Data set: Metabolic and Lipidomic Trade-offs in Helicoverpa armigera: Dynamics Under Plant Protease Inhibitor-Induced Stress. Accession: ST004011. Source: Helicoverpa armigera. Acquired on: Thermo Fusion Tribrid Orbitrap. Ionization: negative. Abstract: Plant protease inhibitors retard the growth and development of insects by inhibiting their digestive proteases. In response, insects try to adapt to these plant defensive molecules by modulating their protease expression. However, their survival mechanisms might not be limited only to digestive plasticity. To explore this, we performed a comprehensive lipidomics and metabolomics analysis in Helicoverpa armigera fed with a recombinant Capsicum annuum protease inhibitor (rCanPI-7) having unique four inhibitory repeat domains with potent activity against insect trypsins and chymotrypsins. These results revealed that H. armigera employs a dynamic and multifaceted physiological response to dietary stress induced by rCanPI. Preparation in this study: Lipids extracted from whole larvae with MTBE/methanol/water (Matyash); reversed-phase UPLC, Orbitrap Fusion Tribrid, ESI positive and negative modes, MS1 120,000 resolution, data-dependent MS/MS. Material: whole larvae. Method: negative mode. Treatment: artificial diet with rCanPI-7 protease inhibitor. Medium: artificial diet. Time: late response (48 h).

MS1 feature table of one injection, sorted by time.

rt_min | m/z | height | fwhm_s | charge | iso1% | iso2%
11.66 | 801.5766 | 2.9e4 | 11 | - | - | -
11.66 | 764.5601 | 2.7e4 | 18 | - | - | -
11.66 | 882.5921 | 2.6e4 | 14 | 1 | 41 | -
11.66 | 661.5059 | 2.4e4 | 14 | 1 | 53 | -
11.66 | 910.5839 | 1.7e4 | 16 | - | - | -
11.66 | 743.4687 | 1.4e4 | 12 | - | - | -
11.66 | 579.4652 | 1.3e4 | 12 | - | - | -
11.66 | 821.5544 | 1.2e4 | 14 | - | - | -
11.66 | 823.5216 | 1.1e4 | 21 | - | - | -
11.66 | 471.3856 | 9.2e3 | 12 | - | - | -
11.69 | 909.5577 | 4.6e4 | 20 | - | - | -
11.69 | 946.5029 | 4.6e4 | 12 | 1 | 55 | -
11.69 | 605.4799 | 3.4e4 | 12 | 1 | 33 | -
11.69 | 650.5375 | 2.2e4 | 12 | 1 | 37 | -
11.69 | 862.5183 | 2.2e4 | 11 | - | - | -
11.69 | 574.4986 | 1.8e4 | 7 | - | - | -
11.69 | 952.5522 | 1.8e4 | 14 | - | - | -
11.69 | 806.5474 | 1.7e4 | 16 | - | - | -
11.69 | 742.6274 | 1.6e4 | 16 | - | - | -
11.69 | 904.5311 | 1.3e4 | 14 | 1 | 72 | -
11.69 | 780.5188 | 1.3e4 | 11 | - | - | -
11.69 | 977.5482 | 9.4e3 | 14 | - | - | -
11.72 | 812.5805 | 5.2e4 | 18 | 1 | 47 | -
11.72 | 742.5935 | 4.6e4 | 7 | 1 | 53 | -
11.72 | 827.5917 | 4.4e4 | 12 | - | - | -
11.72 | 667.4628 | 2.8e4 | 9 | - | - | -
11.72 | 736.5717 | 2.4e4 | 18 | - | - | -
11.72 | 748.5909 | 1.6e4 | 16 | - | - | -
11.72 | 298.2474 | 1.4e4 | 41 | - | - | -
11.72 | 894.4907 | 1.2e4 | 11 | - | - | -
11.75 | 689.5625 | 1.0e5 | 11 | 1 | 56 | -
11.75 | 763.5998 | 6.2e4 | 16 | 1 | 54 | -
11.75 | 846.5476 | 2.8e4 | 11 | - | - | -
11.75 | 792.5358 | 1.1e4 | 9 | - | - | -
11.78 | 862.5368 | 3.9e4 | 7 | 1 | 48 | -
11.78 | 614.5380 | 3.8e4 | 16 | 1 | 54 | -
11.78 | 201.1443 | 3.3e4 | 16 | - | - | -
11.78 | 1008.5401 | 2.5e4 | 12 | 1 | 48 | -
11.78 | 798.5295 | 2.2e4 | 14 | 1 | 52 | -
11.78 | 1159.7217 | 2.1e4 | 18 | 1 | 59 | -
11.78 | 691.3014 | 2.0e4 | 16 | - | - | -
11.78 | 692.3042 | 1.9e4 | 7 | - | - | -
11.78 | 201.3943 | 1.5e4 | 14 | - | - | -
11.78 | 628.5093 | 1.2e4 | 12 | - | - | -
11.78 | 898.4489 | 1.1e4 | 7 | - | - | -
11.81 | 805.5358 | 5.6e4 | 21 | 1 | 30 | -
11.81 | 798.6138 | 4.8e4 | 11 | 1 | 49 | -
11.81 | 804.5222 | 4.1e4 | 12 | 1 | 47 | -
11.81 | 714.5658 | 3.5e4 | 18 | - | - | -
11.81 | 786.6110 | 2.0e4 | 11 | - | - | -
11.81 | 201.1473 | 1.8e4 | 14 | - | - | -
11.84 | 830.6379 | 4.7e4 | 9 | - | - | -
11.84 | 775.5473 | 3.8e4 | 16 | - | - | -
11.84 | 732.5749 | 2.7e4 | 21 | - | - | -
11.84 | 873.5955 | 2.5e4 | 16 | 1 | 46 | -
11.84 | 616.5092 | 2.3e4 | 16 | - | - | -
11.84 | 797.8447 | 1.7e4 | 14 | - | - | -
11.84 | 695.5299 | 1.4e4 | 11 | - | - | -
11.84 | 706.5262 | 1.2e4 | 9 | - | - | -
11.84 | 201.3972 | 1.2e4 | 16 | - | - | -
11.84 | 953.5853 | 1.1e4 | 20 | - | - | -
11.84 | 782.0493 | 1.1e4 | 16 | - | - | -
11.84 | 808.6176 | 1.0e4 | 14 | - | - | -
11.87 | 885.5967 | 1.0e5 | 16 | 1 | 57 | -
11.87 | 580.5326 | 3.6e4 | 14 | - | - | -
11.87 | 833.5549 | 2.5e4 | 11 | 1 | 41 | 32
11.87 | 694.5261 | 1.8e4 | 12 | - | - | -
11.87 | 197.4737 | 1.7e4 | 11 | - | - | -
11.87 | 562.5208 | 1.6e4 | 12 | - | - | -
11.87 | 769.2272 | 1.5e4 | 16 | - | - | -
11.87 | 804.6495 | 1.5e4 | 16 | - | - | -
11.87 | 811.3994 | 1.5e4 | 14 | - | - | -
11.87 | 676.5150 | 1.4e4 | 12 | - | - | -
11.87 | 204.3590 | 1.2e4 | 20 | - | - | -
11.87 | 958.1683 | 1.1e4 | 11 | - | - | -
11.87 | 838.5968 | 1.0e4 | 21 | - | - | -
11.90 | 816.6234 | 8.2e4 | 11 | - | - | -
11.90 | 713.5622 | 8.0e4 | 16 | - | - | -
11.90 | 829.6292 | 3.8e4 | 11 | - | - | -
11.90 | 824.5472 | 3.6e4 | 18 | 1 | 46 | -
11.90 | 598.4986 | 2.9e4 | 12 | - | - | -
11.90 | 701.5153 | 2.1e4 | 14 | - | - | -
11.90 | 670.5652 | 2.0e4 | 14 | 1 | 46 | -
11.90 | 839.6005 | 1.3e4 | 16 | - | - | -
11.90 | 859.5603 | 1.2e4 | 11 | - | - | -
11.93 | 726.5019 | 4.0e4 | 14 | 1 | 40 | -
11.93 | 608.4993 | 1.3e4 | 13 | - | - | -
11.96 | 702.5472 | 8.4e4 | 16 | 1 | 56 | -
11.96 | 862.5197 | 7.5e4 | 32 | - | - | -
11.96 | 830.5288 | 4.7e4 | 23 | 1 | 65 | 17
11.96 | 633.5597 | 2.8e4 | 9 | 1 | 31 | -
11.96 | 830.6695 | 2.7e4 | 23 | - | - | -
11.96 | 439.4168 | 2.4e4 | 11 | 1 | 31 | -
11.96 | 207.8979 | 2.3e4 | 23 | - | - | -
11.96 | 823.5334 | 2.2e4 | 29 | - | - | -
11.96 | 830.5146 | 2.1e4 | 18 | 1 | 33 | -
11.96 | 207.6517 | 2.0e4 | 29 | - | - | -
11.96 | 776.4187 | 1.9e4 | 14 | - | - | -
11.96 | 837.7511 | 1.6e4 | 25 | 1 | 53 | -
11.96 | 841.6158 | 1.1e4 | 20 | - | - | -
